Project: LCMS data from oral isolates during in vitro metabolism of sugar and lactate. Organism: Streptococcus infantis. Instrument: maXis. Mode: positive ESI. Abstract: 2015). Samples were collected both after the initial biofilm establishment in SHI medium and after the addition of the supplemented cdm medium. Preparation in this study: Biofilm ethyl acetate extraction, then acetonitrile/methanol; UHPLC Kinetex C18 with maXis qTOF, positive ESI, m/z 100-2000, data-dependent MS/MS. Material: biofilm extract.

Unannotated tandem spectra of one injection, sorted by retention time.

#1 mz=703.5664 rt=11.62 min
#mz  height [%]
125.002  7
184.073  33
185.079  6
282.275  8
323.194  7
337.265  7
373.212  100
374.213  26
378.272  8
378.764  7
439.928  7
448.291  7
448.814  7
561.518  22
562.538  9
563.538  14
672.934  7
703.572  24

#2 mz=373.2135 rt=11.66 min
#mz  height [%]
162.133  5
207.131  4
209.990  4
215.076  4
247.938  4
249.083  4
252.939  5
253.135  4
281.729  5
316.209  4
330.248  4
331.244  5
347.996  4
357.999  4
367.195  4
371.183  5
371.246  5
373.213  100

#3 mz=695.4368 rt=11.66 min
#mz  height [%]
91.056  10
211.021  9
241.101  10
307.200  9
330.147  9
351.217  16
367.194  100
368.198  40
369.209  10
376.277  9
385.209  14
385.275  9
409.138  9
419.297  9
426.311  9
507.367  11
525.082  9
538.391  9

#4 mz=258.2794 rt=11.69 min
#mz  height [%]
95.084  28
118.071  14
126.101  18
131.104  25
140.114  33
140.914  30
145.059  32
167.931  22
172.112  39
175.146  26
220.211  21
222.108  19
243.101  26
256.124  28
256.146  18
258.279  100

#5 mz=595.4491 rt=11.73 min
#mz  height [%]
136.087  6
137.131  5
173.095  5
235.064  5
302.907  9
309.219  100
310.222  26
327.225  23
328.240  10
329.236  8
348.772  7
379.260  5
437.253  6
449.324  5
462.947  5
579.518  6
593.323  6
595.445  9

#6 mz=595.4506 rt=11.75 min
#mz  height [%]
105.075  4
153.126  4
245.191  5
269.195  4
307.273  4
309.217  100
310.217  33
327.228  27
328.245  8
343.197  4
350.254  5
441.223  4
442.788  4
496.115  4
579.504  5
593.382  4
593.479  4
595.449  8

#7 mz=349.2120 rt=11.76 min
#mz  height [%]
105.069  4
119.090  4
243.213  3
279.100  4
292.251  4
303.233  4
303.725  4
309.218  75
309.353  4
310.218  29
311.223  6
312.244  4
317.130  4
327.229  17
336.739  4
347.187  4
347.237  4
349.209  100

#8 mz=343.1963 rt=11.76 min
#mz  height [%]
99.983  12
123.008  12
137.136  11
141.020  12
153.096  11
163.046  11
163.161  11
183.063  17
199.076  12
203.049  11
205.051  12
212.078  14
227.173  11
268.119  12
273.141  11
305.243  14
313.208  12
343.193  100

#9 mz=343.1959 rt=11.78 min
#mz  height [%]
105.003  7
105.038  7
119.014  7
133.000  8
135.118  7
165.063  6
175.106  6
199.070  7
201.038  6
211.067  6
231.071  7
235.168  7
236.179  8
245.107  6
283.255  7
287.233  7
341.207  8
343.194  100

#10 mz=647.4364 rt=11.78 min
#mz  height [%]
153.025  4
241.070  4
283.164  4
327.216  7
340.144  4
341.173  4
343.194  100
344.198  28
345.214  5
349.206  5
357.283  4
361.204  29
362.206  10
365.214  4
490.352  4
644.014  10
645.001  6
645.469  4

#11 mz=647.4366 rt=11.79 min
#mz  height [%]
108.852  11
177.055  7
327.220  15
343.193  100
343.691  6
344.198  21
345.196  7
345.234  7
350.205  7
361.206  29
362.209  12
365.135  12
396.976  7
457.265  7
644.010  10
644.434  7
645.016  11
645.396  9

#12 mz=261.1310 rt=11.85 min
#mz  height [%]
109.109  8
135.120  5
137.094  5
159.018  5
161.128  5
171.110  5
175.148  6
201.891  6
203.180  6
217.186  6
220.962  6
242.202  5
245.230  20
247.790  6
258.934  5
259.089  6
259.288  8
261.131  100

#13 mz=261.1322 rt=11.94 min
#mz  height [%]
100.003  4
131.086  6
165.160  4
194.081  5
202.097  5
209.137  8
215.140  5
238.002  4
259.088  4
259.174  7
259.286  10
261.130  100

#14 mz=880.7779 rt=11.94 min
#mz  height [%]
158.958  5
226.954  5
297.219  5
313.285  5
350.302  100
351.303  24
353.014  5
407.272  6
483.912  6
550.300  5
553.457  52
554.462  12
555.466  7
558.411  6
570.316  6
638.885  5
676.833  5
859.433  5

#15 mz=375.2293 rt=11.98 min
#mz  height [%]
121.061  4
204.089  5
231.053  6
232.053  4
243.843  5
267.266  5
275.125  5
282.140  5
295.164  5
309.209  6
321.179  5
328.327  5
335.160  4
335.200  5
354.265  5
373.242  5
373.278  6
375.225  100

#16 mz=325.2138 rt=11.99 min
#mz  height [%]
110.976  17
117.070  11
137.136  13
149.136  13
179.180  14
184.131  15
201.162  11
204.060  12
249.271  13
263.182  11
267.272  18
269.224  12
280.095  13
286.277  11
310.308  33
311.294  100
323.240  10
325.212  77

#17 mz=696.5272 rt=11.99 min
#mz  height [%]
179.951  13
267.165  12
287.234  12
304.239  16
311.288  14
346.913  13
350.300  14
366.280  13
369.210  100
370.212  17
387.219  13
463.358  14
578.305  20
625.346  15
627.418  13
693.455  12
694.444  39
694.944  44

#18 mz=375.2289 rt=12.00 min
#mz  height [%]
145.109  6
205.082  6
226.176  6
244.076  6
253.195  6
272.937  6
282.040  6
313.190  7
319.203  7
328.320  7
330.165  6
330.266  6
332.164  6
337.202  9
348.873  6
364.189  6
373.214  9
375.226  100

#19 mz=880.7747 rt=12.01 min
#mz  height [%]
107.969  4
320.103  6
325.204  6
328.230  4
337.273  4
343.190  4
343.242  4
350.302  100
351.304  28
352.301  8
382.262  4
401.314  4
464.356  5
495.340  4
553.459  88
554.461  49
555.378  4
555.466  13

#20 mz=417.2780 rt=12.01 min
#mz  height [%]
100.993  11
107.047  10
159.119  8
173.100  10
181.047  8
184.894  9
193.054  10
235.064  14
259.165  10
285.123  8
350.303  16
369.218  16
369.276  11
371.218  9
374.230  9
402.168  9
415.323  9
417.274  100

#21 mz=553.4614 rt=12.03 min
#mz  height [%]
114.961  10
173.082  9
200.159  7
208.172  8
264.271  8
268.304  8
294.167  7
314.248  10
325.229  7
389.969  7
483.343  7
487.272  7
509.393  8
511.319  7
532.965  7
551.368  11
551.629  8
553.459  100

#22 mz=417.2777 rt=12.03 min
#mz  height [%]
126.947  9
150.127  11
194.106  10
211.146  8
237.128  10
237.152  9
249.165  9
263.179  9
317.126  8
338.278  9
350.011  11
350.302  12
357.253  9
373.834  10
375.290  9
413.838  9
415.309  9
417.276  100

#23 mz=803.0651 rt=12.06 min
#mz  height [%]
116.053  17
172.115  83
173.117  16
184.072  60
270.310  13
417.272  19
432.993  100
434.003  18
434.993  33
435.999  15
436.998  12
471.105  18
473.098  18
476.318  14
479.347  13
511.193  11
800.482  14
801.513  23

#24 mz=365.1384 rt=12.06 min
#mz  height [%]
135.076  11
173.126  9
175.146  9
183.069  12
209.037  12
226.957  10
243.123  10
249.111  12
264.119  9
278.891  12
285.218  12
309.210  9
319.196  9
325.210  12
326.170  10
337.210  11
363.225  9
365.136  100

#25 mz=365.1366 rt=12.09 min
#mz  height [%]
72.985  11
105.071  7
115.095  10
158.963  7
175.151  8
183.139  9
226.948  7
254.867  10
264.834  8
280.952  9
287.302  12
289.245  8
309.237  8
325.213  8
326.174  9
343.216  14
347.320  9
365.136  100

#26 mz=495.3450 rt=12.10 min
#mz  height [%]
172.112  13
214.097  15
226.950  12
282.160  13
308.901  14
363.741  15
379.264  13
382.285  11
431.111  11
449.312  11
453.214  12
457.296  16
475.316  19
476.308  12
478.325  11
492.318  23
493.326  43
495.342  100

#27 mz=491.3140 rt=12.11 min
#mz  height [%]
121.059  11
170.110  11
177.097  11
207.145  16
242.285  11
338.967  14
405.227  12
406.325  11
420.279  12
447.268  11
447.362  20
449.290  14
449.324  13
450.341  11
453.307  15
489.351  17
489.384  16
491.308  100

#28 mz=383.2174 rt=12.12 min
#mz  height [%]
108.079  4
116.053  21
118.048  4
135.002  4
172.115  100
173.119  17
174.113  5
193.971  3
254.197  3
261.200  3
313.109  3
313.208  3
314.996  3
330.158  4
341.247  8
345.236  4
381.268  6
383.217  89

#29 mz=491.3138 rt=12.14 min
#mz  height [%]
105.067  40
123.043  30
123.080  30
130.160  36
134.998  30
172.119  30
251.141  30
309.222  76
310.221  28
312.828  32
321.247  38
328.240  29
354.981  28
383.208  29
402.244  27
489.301  85
489.524  29
491.314  100

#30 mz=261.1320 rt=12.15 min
#mz  height [%]
117.038  8
150.981  6
164.082  4
172.112  5
184.099  5
203.143  6
203.177  4
206.066  7
216.087  5
221.166  6
225.153  5
248.311  6
249.966  4
259.081  5
259.213  7
259.245  5
259.283  10
261.130  100

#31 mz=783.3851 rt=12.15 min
#mz  height [%]
116.052  8
156.137  18
172.114  32
173.116  7
184.074  100
185.076  15
186.081  9
264.267  11
339.293  7
383.210  12
423.155  30
424.160  10
425.152  16
494.328  8
494.559  9
495.350  7
766.667  7
783.382  36

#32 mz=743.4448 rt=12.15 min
#mz  height [%]
116.051  18
116.067  11
172.115  63
184.074  50
185.099  8
280.962  9
381.278  9
383.216  100
384.216  41
385.215  10
401.226  9
427.231  8
515.340  12
601.522  9
603.527  11
614.835  9
663.326  8
740.525  11

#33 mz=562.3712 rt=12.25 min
#mz  height [%]
180.140  5
205.162  6
226.948  6
231.955  5
256.264  18
260.078  5
262.162  5
327.223  7
478.351  5
536.817  6
559.131  6
559.332  6
559.443  11
560.134  5
560.286  9
560.411  15
560.501  5
562.369  100

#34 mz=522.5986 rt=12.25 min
#mz  height [%]
150.125  11
247.164  9
270.323  8
284.173  8
286.156  9
298.342  9
319.036  8
319.171  9
335.152  8
419.101  9
463.332  8
475.864  9
480.349  8
491.741  11
500.299  10
501.885  8
520.488  14
522.597  100

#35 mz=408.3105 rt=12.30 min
#mz  height [%]
119.086  11
135.000  7
136.071  9
150.092  7
151.095  8
178.118  13
184.072  12
220.164  14
221.176  29
222.184  14
236.162  32
250.177  100
251.184  14
264.268  8
266.172  28
299.268  10
362.302  14
406.288  12

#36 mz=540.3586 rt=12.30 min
#mz  height [%]
172.106  12
184.077  13
196.108  14
256.259  35
284.272  12
285.295  12
289.177  13
311.290  29
351.177  13
364.211  12
459.284  13
522.331  12
536.610  12
537.338  14
537.573  24
537.600  26
538.595  17
540.356  100

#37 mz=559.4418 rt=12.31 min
#mz  height [%]
102.090  8
145.095  8
212.231  7
237.097  9
256.203  9
256.262  100
257.266  24
270.025  7
283.094  8
285.217  8
307.191  7
326.215  8
459.293  7
496.310  11
503.220  8
556.443  8
557.474  9
559.438  76

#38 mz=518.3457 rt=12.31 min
#mz  height [%]
210.897  6
212.237  7
243.952  7
244.970  8
310.176  6
311.962  7
430.223  6
437.873  7
457.328  6
476.321  6
477.329  11
478.373  7
515.386  10
516.299  9
516.372  8
516.465  10
516.500  6
518.342  100

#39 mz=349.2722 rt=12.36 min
#mz  height [%]
172.114  13
183.125  11
187.149  13
271.233  14
289.257  26
303.725  13
307.209  14
308.244  11
309.216  50
311.238  22
317.254  16
319.221  17
333.359  13
334.137  13
334.286  16
347.296  26
347.335  12
349.270  100

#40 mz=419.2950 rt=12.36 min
#mz  height [%]
97.103  8
105.071  7
107.051  8
147.116  7
179.172  7
184.071  12
255.064  8
282.284  7
295.199  9
303.211  7
305.231  8
314.276  8
331.219  8
351.226  7
376.316  10
404.311  7
417.274  24
419.290  100

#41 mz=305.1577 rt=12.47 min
#mz  height [%]
90.974  11
119.088  16
128.064  11
149.098  15
155.147  14
185.132  10
192.148  12
195.991  12
207.202  9
233.185  9
247.202  11
267.207  9
285.228  9
287.234  11
295.178  18
303.143  9
303.226  11
305.155  100

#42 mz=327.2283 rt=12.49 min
#mz  height [%]
107.084  4
121.103  4
125.097  5
140.115  4
161.095  4
178.164  4
186.160  4
189.164  4
212.202  4
267.252  4
271.236  4
283.258  3
284.291  4
286.306  14
287.310  4
291.255  4
325.211  5
327.225  100

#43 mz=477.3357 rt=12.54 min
#mz  height [%]
107.049  13
116.050  25
140.145  7
149.059  12
163.112  10
172.116  9
284.019  6
285.028  15
349.084  7
375.236  6
437.307  8
439.134  100
440.360  6
444.310  7
458.380  7
475.320  50
475.391  12
477.333  92

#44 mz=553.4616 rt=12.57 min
#mz  height [%]
116.054  11
172.119  9
173.080  20
174.078  13
187.146  9
252.066  10
286.092  10
303.215  11
398.762  10
413.295  10
419.961  12
426.327  14
452.294  11
513.416  10
550.628  33
551.365  15
551.638  32
553.457  100

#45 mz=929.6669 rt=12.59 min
#mz  height [%]
116.053  18
172.115  57
173.119  25
399.194  100
400.193  35
401.192  24
427.153  7
474.307  9
475.314  11
476.319  8
477.332  11
493.331  8
542.482  7
553.453  12
554.445  10
666.486  7
795.584  8
894.618  7

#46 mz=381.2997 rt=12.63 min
#mz  height [%]
109.101  6
127.116  16
173.118  5
184.078  5
184.104  6
185.097  7
199.000  6
199.144  7
203.143  7
252.933  6
267.266  5
285.110  5
295.205  5
343.238  8
367.993  7
372.769  7
379.244  6
381.297  100

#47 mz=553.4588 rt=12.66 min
#mz  height [%]
209.117  17
256.264  19
259.187  16
265.272  15
289.252  15
380.268  14
411.392  16
415.192  15
495.353  16
512.486  15
513.413  20
523.346  15
537.458  14
550.619  35
551.352  25
551.465  14
551.630  41
553.457  100

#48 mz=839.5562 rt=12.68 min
#mz  height [%]
146.982  13
172.114  27
184.074  66
415.186  75
416.185  39
417.178  27
447.356  100
448.357  33
653.597  13
654.611  13
656.592  11
657.603  13
777.581  14
778.587  17
780.597  11
835.664  55
836.675  36
837.670  30

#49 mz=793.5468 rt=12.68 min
#mz  height [%]
116.056  12
135.109  12
146.980  21
148.990  13
184.075  52
226.951  21
377.077  14
447.359  16
542.489  56
543.486  31
666.479  33
667.480  14
725.556  100
726.553  26
727.550  17
789.712  13
791.562  12
793.536  72

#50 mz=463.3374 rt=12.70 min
#mz  height [%]
129.003  11
200.962  10
207.142  12
222.117  10
265.064  10
281.148  10
394.348  10
402.815  10
404.337  13
417.335  10
420.328  11
423.288  12
424.275  12
460.385  10
460.440  10
461.310  17
461.379  10
463.337  100

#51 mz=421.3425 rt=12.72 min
#mz  height [%]
95.093  8
108.054  11
112.039  10
131.088  8
135.009  9
184.068  8
205.196  10
250.177  9
277.191  9
309.272  9
310.313  18
372.235  11
403.332  9
405.267  12
419.191  11
419.290  15
419.323  12
421.338  100

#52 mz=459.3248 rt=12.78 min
#mz  height [%]
123.118  9
161.133  12
234.161  11
245.153  10
249.183  13
265.962  12
286.200  10
398.340  11
416.266  13
419.305  12
420.298  13
429.328  15
440.371  10
443.316  11
456.357  12
456.750  13
457.307  20
459.322  100

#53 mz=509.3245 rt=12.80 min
#mz  height [%]
137.133  11
195.097  10
201.083  10
240.227  15
383.075  10
421.275  10
434.415  10
466.417  9
467.350  12
471.279  11
476.702  10
490.567  11
506.387  10
506.811  12
507.296  16
507.362  19
507.487  12
509.319  100

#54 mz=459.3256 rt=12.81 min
#mz  height [%]
136.110  4
150.036  5
167.993  5
184.983  6
189.172  4
215.176  5
242.205  5
268.278  4
417.306  4
419.292  5
428.837  7
436.820  5
439.339  4
456.354  11
456.459  5
457.300  6
457.369  8
459.323  100

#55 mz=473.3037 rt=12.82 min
#mz  height [%]
116.055  16
145.028  17
150.056  16
156.138  16
172.112  20
200.948  23
207.176  14
270.979  17
350.223  15
419.350  14
426.701  20
433.304  16
435.370  14
455.357  14
470.346  27
470.470  20
471.101  16
473.300  100

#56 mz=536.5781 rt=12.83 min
#mz  height [%]
133.101  8
224.154  7
226.158  7
260.927  9
264.268  8
282.282  11
284.295  22
285.296  8
299.305  8
411.323  7
467.350  9
492.324  7
493.424  7
495.281  9
495.338  9
496.352  9
534.501  27
536.572  100

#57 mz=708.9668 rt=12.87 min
#mz  height [%]
120.965  10
155.179  8
184.073  65
185.073  16
186.081  8
211.203  8
216.925  10
245.977  8
359.027  8
441.274  7
566.516  11
692.561  8
704.577  8
705.576  21
705.634  8
706.581  12
707.049  10
708.962  100

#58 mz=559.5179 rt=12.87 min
#mz  height [%]
135.120  17
150.128  26
151.128  21
175.109  18
212.092  20
226.951  18
271.237  33
283.158  17
285.231  17
323.194  19
325.226  17
392.106  17
393.400  18
480.329  17
493.322  27
524.321  19
557.468  23
559.516  100

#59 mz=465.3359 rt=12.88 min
#mz  height [%]
111.119  5
158.104  4
158.966  3
225.156  4
253.120  4
260.943  4
317.226  4
326.893  4
403.311  4
407.261  4
409.296  4
422.314  4
447.326  8
462.326  4
462.384  4
463.339  15
463.390  5
465.334  100

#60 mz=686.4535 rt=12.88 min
#mz  height [%]
124.078  4
133.085  4
150.129  9
184.075  3
260.933  3
337.280  3
338.282  3
350.246  4
472.913  4
642.372  3
669.595  4
683.573  5
683.623  3
683.826  3
684.359  4
684.441  3
684.483  5
686.449  100

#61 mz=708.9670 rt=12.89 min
#mz  height [%]
100.075  17
148.997  19
150.127  16
184.071  52
185.077  37
186.081  15
196.118  17
274.277  15
379.256  14
641.384  15
672.404  15
705.481  30
705.584  57
706.398  15
706.541  16
707.270  22
707.434  27
708.966  100

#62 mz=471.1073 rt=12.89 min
#mz  height [%]
116.053  51
129.983  13
147.114  22
172.116  66
173.117  20
200.949  20
215.179  15
217.186  16
286.036  26
295.202  12
325.212  12
347.183  14
354.205  13
380.307  12
407.289  15
468.352  32
469.349  19
471.102  100

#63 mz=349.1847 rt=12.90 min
#mz  height [%]
149.024  13
151.130  8
180.999  12
184.074  32
189.126  9
224.166  9
248.135  10
252.268  8
256.270  9
264.271  48
270.241  14
289.116  12
309.202  12
324.200  12
331.308  15
347.213  11
347.258  10
349.185  100

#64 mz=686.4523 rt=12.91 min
#mz  height [%]
117.057  6
150.126  6
158.968  6
164.126  8
184.075  12
194.004  7
198.103  5
226.942  5
356.182  6
357.185  5
384.327  5
500.451  5
519.297  6
641.842  5
683.977  6
684.491  5
684.635  10
686.448  100

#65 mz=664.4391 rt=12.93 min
#mz  height [%]
97.100  2
144.080  2
146.978  2
158.968  2
217.106  2
252.101  2
353.315  3
397.200  3
544.056  2
587.418  3
604.021  3
647.400  2
654.371  3
661.448  7
661.645  4
662.460  5
662.624  3
664.446  100

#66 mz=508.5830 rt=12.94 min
#mz  height [%]
116.062  9
150.132  9
221.190  9
228.129  10
267.256  9
269.222  11
301.213  9
338.174  9
408.311  9
449.356  12
465.336  14
466.338  15
467.360  18
469.345  12
471.109  15
505.386  9
505.443  10
508.586  100

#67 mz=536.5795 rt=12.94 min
#mz  height [%]
102.095  11
109.101  10
231.941  11
242.203  10
264.270  13
284.303  15
287.232  10
361.283  11
401.209  12
493.341  20
494.341  12
495.352  22
495.379  20
519.477  10
533.455  9
533.489  17
534.509  24
536.582  100

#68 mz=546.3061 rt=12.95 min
#mz  height [%]
143.086  10
180.100  11
260.075  14
265.158  11
267.179  16
269.191  11
287.243  25
310.229  20
311.199  11
311.237  13
325.219  10
328.246  12
382.396  9
477.344  17
498.315  11
544.287  24
544.490  18
546.311  100

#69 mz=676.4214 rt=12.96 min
#mz  height [%]
150.130  32
151.133  15
195.011  11
303.189  11
314.256  11
424.379  11
474.951  12
615.550  10
642.432  91
642.933  100
643.428  15
643.935  15
673.407  14
673.455  10
673.493  10
673.634  11
674.474  13
676.428  17

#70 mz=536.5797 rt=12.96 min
#mz  height [%]
109.096  9
242.202  10
242.853  10
283.299  9
284.297  16
467.340  14
491.245  12
492.554  13
493.328  17
494.332  18
495.351  16
496.362  19
497.381  19
506.366  11
521.484  12
534.301  10
534.352  11
536.582  100

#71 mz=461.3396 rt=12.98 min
#mz  height [%]
128.953  11
145.100  12
147.120  15
152.986  10
163.036  9
167.994  10
207.176  8
210.135  9
214.091  8
255.926  10
339.165  9
422.322  9
422.968  8
441.345  10
441.375  8
458.308  10
459.323  100
461.338  92

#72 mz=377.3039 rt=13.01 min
#mz  height [%]
107.967  15
149.026  12
158.963  13
169.083  9
184.083  11
211.119  12
242.958  10
245.060  15
264.271  10
264.886  8
293.174  10
308.898  10
317.282  12
334.306  11
359.321  10
375.132  12
375.274  13
377.304  100

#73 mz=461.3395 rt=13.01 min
#mz  height [%]
94.075  7
109.101  6
120.085  6
179.180  7
189.153  7
200.962  7
214.184  8
226.951  7
249.161  7
335.130  7
345.176  6
355.254  11
369.315  7
419.301  6
441.319  6
442.512  8
459.322  48
461.337  100

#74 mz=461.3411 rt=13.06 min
#mz  height [%]
93.070  3
106.061  4
168.001  4
168.039  3
260.172  3
271.230  4
377.224  4
379.310  3
403.334  3
404.290  3
416.274  4
417.266  3
421.304  3
441.345  4
458.358  6
459.322  42
459.375  11
461.339  100
